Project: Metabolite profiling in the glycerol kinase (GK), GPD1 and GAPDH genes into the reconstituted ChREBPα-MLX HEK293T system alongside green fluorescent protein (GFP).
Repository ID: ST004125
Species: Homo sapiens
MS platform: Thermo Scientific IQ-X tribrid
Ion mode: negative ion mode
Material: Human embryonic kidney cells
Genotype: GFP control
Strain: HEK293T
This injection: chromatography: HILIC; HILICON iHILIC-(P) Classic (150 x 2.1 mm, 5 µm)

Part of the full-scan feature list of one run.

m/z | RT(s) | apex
85.999 | 1060 | 1.6e4
134.047 | 1062 | 1.4e5
95.980 | 1062 | 6.4e4
126.031 | 1062 | 5.4e4
166.054 | 1062 | 4.9e4
142.051 | 1062 | 4.2e4
122.025 | 1062 | 2.8e4
115.040 | 1062 | 2.5e4
101.024 | 1064 | 8.1e4
121.029 | 1064 | 6.6e4
98.967 | 1064 | 6.5e4
127.015 | 1064 | 3.6e4
87.045 | 1064 | 2.3e4
114.020 | 1064 | 1.9e4
293.175 | 1064 | 1.5e4
86.025 | 1067 | 2.2e4
98.025 | 1070 | 1.2e5
90.028 | 1070 | 7.8e4
180.840 | 1070 | 2.3e4
135.030 | 1070 | 1.3e4
154.960 | 1070 | 1.2e4
239.140 | 1072 | 3.6e4
116.035 | 1072 | 3.0e4
270.812 | 1072 | 3.0e4
147.030 | 1072 | 2.1e4
309.170 | 1072 | 1.6e4
235.170 | 1072 | 1.2e4
134.047 | 1073 | 1.3e5
89.027 | 1073 | 5.4e4
126.031 | 1073 | 5.1e4
169.098 | 1073 | 4.6e4
154.947 | 1073 | 2.9e4
90.971 | 1073 | 2.7e4
130.051 | 1073 | 2.5e4
170.997 | 1073 | 2.0e4
115.004 | 1073 | 1.9e4
308.186 | 1073 | 1.7e4
125.035 | 1073 | 1.2e4
258.171 | 1077 | 1.2e4
101.024 | 1078 | 7.8e4
237.124 | 1078 | 6.3e4
102.056 | 1078 | 4.9e4
134.894 | 1078 | 1.6e4
